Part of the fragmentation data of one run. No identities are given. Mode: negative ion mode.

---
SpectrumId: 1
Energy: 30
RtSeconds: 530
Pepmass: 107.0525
mz: [73.0138,75.0295,107.0526]
height: [48.0,100.0,32.9]

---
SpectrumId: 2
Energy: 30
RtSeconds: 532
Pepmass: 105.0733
mz: [56.8295,59.3429,59.9021,75.0075,78.6758,83.4919,86.6705,88.2631,105.0735]
height: [8.7,7.8,9.3,11.2,8.8,7.8,8.2,8.5,100.0]

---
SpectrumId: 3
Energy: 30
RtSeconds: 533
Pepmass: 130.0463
mz: [52.0106,52.2990,57.0518,84.8442,130.0463]
height: [5.9,5.9,6.1,6.0,100.0]

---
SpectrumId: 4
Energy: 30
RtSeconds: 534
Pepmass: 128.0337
mz: [57.2591,59.8269,60.1672,61.1582,68.3697,87.9266,119.1487,123.2628,128.0336]
height: [11.1,10.7,9.6,12.4,10.8,10.8,11.2,10.4,100.0]

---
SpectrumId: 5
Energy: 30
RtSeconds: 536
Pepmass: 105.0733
mz: [59.0489,72.9917,75.0069,88.0453,105.0733]
height: [16.6,23.4,23.4,14.8,100.0]

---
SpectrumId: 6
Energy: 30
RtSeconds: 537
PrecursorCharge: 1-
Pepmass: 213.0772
mz: [63.9606,64.9686,145.0605,147.0993,149.1151,203.1411,213.0769]
height: [5.5,12.2,1.5,5.4,9.1,1.8,100.0]

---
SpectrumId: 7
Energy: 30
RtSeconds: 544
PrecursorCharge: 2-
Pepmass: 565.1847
mz: [80.7352,128.0336,130.0860,146.8742,164.0349,170.8364,197.1277,207.0393,209.4087,240.1088,241.1183,242.1209,258.1185,288.1317,321.1075,386.2909,507.1957,516.2007,516.6985,548.5482,556.1775,556.6766,565.1835,663.2723,675.2724,693.2828,1120.5674]
height: [4.2,9.6,6.3,4.2,4.5,4.4,29.7,6.7,4.3,5.6,100.0,5.0,35.4,16.9,9.2,4.4,20.3,66.8,9.5,4.7,59.3,17.2,7.0,15.8,7.8,49.0,4.5]

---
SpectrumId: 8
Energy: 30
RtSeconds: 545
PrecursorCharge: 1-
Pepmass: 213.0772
mz: [63.9608,64.9687,145.0605,145.1130,147.0995,149.1151,213.0770]
height: [5.0,13.3,2.0,1.3,5.2,9.1,100.0]

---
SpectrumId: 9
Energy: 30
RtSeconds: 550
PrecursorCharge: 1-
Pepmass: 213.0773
mz: [63.9608,64.9687,81.8904,93.0521,129.8564,136.0425,142.0037,147.0998,149.1150,177.9011,197.9893,213.0770]
height: [2.7,12.3,1.4,1.5,1.3,1.6,1.7,5.2,6.8,1.3,2.2,100.0]

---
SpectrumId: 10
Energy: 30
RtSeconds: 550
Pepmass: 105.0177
mz: [67.9713,72.9915,75.0071,105.0180]
height: [10.7,51.8,52.6,100.0]

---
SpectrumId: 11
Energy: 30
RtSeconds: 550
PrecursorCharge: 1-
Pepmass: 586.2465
mz: [54.9490,113.0344,116.0700,153.0657,213.1232,327.1666,414.1987,447.5346,464.1789,476.1792,494.1856,568.2364,586.2454]
height: [6.9,12.2,28.7,7.7,84.9,28.1,29.6,8.0,61.8,55.6,56.8,100.0,93.0]

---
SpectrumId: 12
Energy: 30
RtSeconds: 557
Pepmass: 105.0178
mz: [64.9036,72.9918,75.0074,76.8962,83.9498,105.0176]
height: [13.5,30.1,28.3,12.5,17.7,100.0]

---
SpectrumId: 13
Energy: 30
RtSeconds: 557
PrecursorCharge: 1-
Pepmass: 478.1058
mz: [64.9512,86.0235,124.0392,125.0341,127.0498,128.0337,139.0497,143.0275,143.0461,151.0501,153.0648,167.0447,184.0717,185.0379,185.0562,208.0721,210.0871,214.0638,224.0488,242.0592,254.0784,368.1569,382.1173,400.1287,412.1473,434.1184,444.1198,478.1085]
height: [5.4,4.7,27.5,6.6,10.2,34.5,7.0,8.4,15.7,5.0,16.8,26.1,5.5,51.6,21.6,23.1,87.3,6.4,6.6,100.0,9.4,24.3,5.9,84.5,29.8,5.5,7.6,50.0]

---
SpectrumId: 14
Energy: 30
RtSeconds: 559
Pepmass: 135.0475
mz: [91.0577,117.0145,135.0473]
height: [100.0,9.9,18.3]

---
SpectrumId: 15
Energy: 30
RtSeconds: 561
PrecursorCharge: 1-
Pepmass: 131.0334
mz: [54.7198,55.3941,67.1188,88.3702,88.5709,92.7893,93.2827,95.6782,108.6554,119.2147]
height: [91.7,88.5,100.0,93.5,84.9,95.7,89.1,86.4,89.8,97.3]

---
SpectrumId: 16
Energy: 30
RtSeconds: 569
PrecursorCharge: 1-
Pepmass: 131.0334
mz: [50.4311,56.8488,76.0311,79.4179,104.3177]
height: [92.0,79.2,92.9,100.0,89.2]

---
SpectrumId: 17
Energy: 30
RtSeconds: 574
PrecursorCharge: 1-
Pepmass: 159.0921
mz: [71.0745,73.0139,96.0631,97.0696,112.0585,112.0802,115.1021,140.0524,141.0592,159.0920]
height: [1.9,2.3,11.9,9.0,2.2,2.2,11.3,11.2,11.6,100.0]

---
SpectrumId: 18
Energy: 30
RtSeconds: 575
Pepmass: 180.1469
mz: [138.1249,163.1204,180.1469]
height: [100.0,5.5,12.4]

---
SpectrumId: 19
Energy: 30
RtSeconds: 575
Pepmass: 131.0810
mz: [57.0570,89.9938,119.8400,131.0810]
height: [2.0,1.8,2.0,100.0]

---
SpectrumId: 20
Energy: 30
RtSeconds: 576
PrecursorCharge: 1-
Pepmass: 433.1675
mz: [74.0229,130.0606,172.0996,187.0816,259.1038,373.1469,373.2263,385.1488,401.0471,403.1571,433.1675]
height: [14.1,14.8,10.7,43.6,12.7,84.1,16.9,41.7,10.2,44.8,100.0]

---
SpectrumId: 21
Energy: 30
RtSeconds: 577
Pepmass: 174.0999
mz: [131.0810,132.0849,157.0800]
height: [35.9,100.0,4.8]

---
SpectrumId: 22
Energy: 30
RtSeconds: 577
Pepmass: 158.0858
mz: [95.0568,96.0632,114.0962,115.9192,131.1340,139.0469,140.0535,158.0858]
height: [4.7,13.3,11.5,3.0,2.1,15.6,12.6,100.0]

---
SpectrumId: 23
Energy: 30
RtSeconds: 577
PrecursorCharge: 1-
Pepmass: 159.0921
mz: [69.0410,73.0138,74.0201,82.0491,83.0556,84.0631,95.0568,96.0631,97.0694,98.0755,111.0740,112.0581,112.0803,113.0640,115.1022,139.0466,139.0689,140.0529,140.0742,141.0593,142.0651,159.0921]
height: [1.5,1.9,1.8,0.6,1.7,1.8,3.1,11.5,9.9,1.3,1.1,1.0,3.6,1.6,9.6,2.4,1.5,12.2,3.2,10.3,1.3,100.0]

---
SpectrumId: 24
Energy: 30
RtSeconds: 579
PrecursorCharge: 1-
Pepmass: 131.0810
mz: [52.7956,53.0358,79.6931,131.0809]
height: [3.4,3.5,3.0,100.0]

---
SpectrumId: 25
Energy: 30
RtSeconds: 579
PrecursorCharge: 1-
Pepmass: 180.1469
mz: [138.1250,180.1469]
height: [100.0,13.9]

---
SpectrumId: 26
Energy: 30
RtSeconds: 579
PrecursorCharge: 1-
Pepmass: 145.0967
mz: [97.0751,145.0967]
height: [0.7,100.0]

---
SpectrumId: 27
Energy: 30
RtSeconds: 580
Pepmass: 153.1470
mz: [72.0074,81.0444,93.0443,109.0386,110.0707,114.0870,137.0339,153.1470]
height: [1.4,0.8,8.3,0.9,1.6,0.8,7.2,100.0]

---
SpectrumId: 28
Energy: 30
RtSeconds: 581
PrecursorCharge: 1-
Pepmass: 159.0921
mz: [69.0411,73.0137,74.0200,83.0556,84.0629,95.0566,96.0630,97.0693,98.0756,111.0736,112.0580,112.0803,113.0643,115.1022,139.0470,139.0688,140.0529,140.0742,141.0592,141.0797,142.0652,159.0920]
height: [1.1,2.1,1.4,1.5,1.6,2.4,11.4,9.9,1.1,0.6,1.4,3.1,1.4,10.9,1.8,1.6,12.6,3.4,11.1,0.7,1.0,100.0]

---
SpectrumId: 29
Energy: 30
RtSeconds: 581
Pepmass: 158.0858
mz: [84.0629,95.0567,96.0630,99.9241,111.0735,114.0959,139.0466,140.0532,158.0859]
height: [2.0,8.8,10.6,4.3,2.2,7.5,11.4,11.1,100.0]

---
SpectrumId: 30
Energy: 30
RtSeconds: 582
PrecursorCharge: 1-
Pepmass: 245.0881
mz: [71.0237,74.0233,96.0075,105.8904,108.0199,113.0342,114.0182,130.0606,131.0444,154.0126,170.0560,193.8095,199.1903,199.2103,228.0628,245.0890]
height: [12.4,22.6,100.0,9.4,9.9,20.7,57.0,76.5,40.6,11.4,51.3,11.6,32.7,19.6,17.9,59.7]

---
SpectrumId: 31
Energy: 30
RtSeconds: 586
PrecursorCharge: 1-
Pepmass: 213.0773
mz: [63.9607,64.9687,145.0966,147.0997,149.1152,155.9444,197.9899,213.0771]
height: [3.4,9.7,23.8,2.7,11.5,1.9,1.8,100.0]

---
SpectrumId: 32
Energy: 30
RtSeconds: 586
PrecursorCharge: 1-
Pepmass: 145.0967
mz: [51.2328,57.5168,133.9267,145.0966]
height: [17.1,18.4,17.2,100.0]

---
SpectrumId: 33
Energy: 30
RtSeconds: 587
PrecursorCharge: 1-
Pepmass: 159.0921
mz: [73.0138,74.0200,84.0630,95.0565,96.0632,97.0695,112.0801,115.1020,130.9823,139.0694,140.0529,140.0755,141.0590,159.0920]
height: [2.0,1.4,1.8,2.1,10.5,8.5,1.7,8.6,2.3,1.2,10.6,1.7,9.9,100.0]

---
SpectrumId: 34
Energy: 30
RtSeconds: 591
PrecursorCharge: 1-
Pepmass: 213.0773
mz: [63.9607,64.9686,92.0490,145.0968,147.0993,149.1153,213.0769]
height: [5.9,13.2,1.6,2.6,3.4,8.4,100.0]

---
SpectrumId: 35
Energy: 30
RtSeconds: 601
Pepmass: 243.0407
mz: [64.9508,75.0117,76.0183,88.0357,117.9767,120.0076,122.0234,123.0299,146.9599,153.9953,174.9550,243.0415]
height: [18.7,70.4,5.2,29.7,4.5,5.1,100.0,59.2,9.4,40.5,15.3,8.9]

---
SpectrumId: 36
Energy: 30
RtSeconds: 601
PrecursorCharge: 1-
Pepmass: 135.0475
mz: [73.0249,75.0072,91.0577,117.0152,135.0477]
height: [6.1,33.3,100.0,15.2,26.1]

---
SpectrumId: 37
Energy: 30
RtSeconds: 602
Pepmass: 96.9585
mz: [78.9575,79.9558,96.9585]
height: [13.0,6.0,100.0]

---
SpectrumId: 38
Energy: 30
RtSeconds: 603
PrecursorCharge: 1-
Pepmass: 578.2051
mz: [60.9493,125.0337,281.0897,324.0940,341.1214,560.1959,578.2043]
height: [16.9,20.8,30.6,20.4,27.2,22.7,100.0]

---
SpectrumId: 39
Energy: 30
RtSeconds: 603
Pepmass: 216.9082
mz: [96.9585]
height: [100.0]

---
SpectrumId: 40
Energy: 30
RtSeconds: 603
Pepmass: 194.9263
mz: [96.9585]
height: [100.0]

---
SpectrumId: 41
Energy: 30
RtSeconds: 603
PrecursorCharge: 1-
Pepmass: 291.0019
mz: [96.9585]
height: [100.0]

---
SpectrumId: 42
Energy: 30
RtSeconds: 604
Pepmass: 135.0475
mz: [75.0070,91.0577,117.0150,135.0471]
height: [30.5,100.0,7.7,26.5]

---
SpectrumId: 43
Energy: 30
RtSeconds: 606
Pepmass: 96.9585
mz: [78.9574,79.9558,96.9585]
height: [6.1,5.8,100.0]

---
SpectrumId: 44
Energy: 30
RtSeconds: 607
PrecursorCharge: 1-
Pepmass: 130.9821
mz: [60.5032,70.9563,77.5341,102.9180,113.7702,117.3007]
height: [74.8,80.3,82.7,76.5,90.8,100.0]

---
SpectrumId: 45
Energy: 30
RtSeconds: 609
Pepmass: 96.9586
mz: [78.9575,79.9557,96.9585]
height: [18.8,5.6,100.0]

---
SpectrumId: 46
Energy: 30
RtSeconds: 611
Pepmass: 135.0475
mz: [75.0072,91.0576,135.0473]
height: [57.4,100.0,19.0]

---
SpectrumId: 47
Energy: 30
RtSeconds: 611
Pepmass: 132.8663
mz: [53.8758,71.0119,82.2377,132.8663]
height: [2.8,3.0,3.0,100.0]

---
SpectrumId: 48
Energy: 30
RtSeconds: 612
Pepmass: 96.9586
mz: [78.9575,79.9558,96.9585]
height: [30.7,7.5,100.0]

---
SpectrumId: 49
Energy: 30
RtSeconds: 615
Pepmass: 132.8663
mz: [64.3341,83.4574,86.6808,88.5787,116.6987,132.8663]
height: [2.0,2.1,2.3,2.5,2.1,100.0]

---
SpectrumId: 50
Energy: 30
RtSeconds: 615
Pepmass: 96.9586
mz: [78.9575,79.9558,96.9585]
height: [43.8,2.5,100.0]

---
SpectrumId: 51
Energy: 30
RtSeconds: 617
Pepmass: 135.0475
mz: [75.0070,91.0575,117.0151,124.0054,135.0478]
height: [72.9,100.0,18.6,14.1,20.2]

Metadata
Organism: Homo sapiens
MS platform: Thermo Q Exactive Plus Orbitrap
Preparation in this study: 20 uL jejunum supernatant, biphasic liquid-liquid extraction; HILIC and CSH LC-MS/MS in positive and negative modes on Q Exactive Plus; MS-DIAL processing.
Time: time point 3
Material: jejunum lumen supernatant
Method: HILIC, negative mode
Sample: factor: Time point 3
Title: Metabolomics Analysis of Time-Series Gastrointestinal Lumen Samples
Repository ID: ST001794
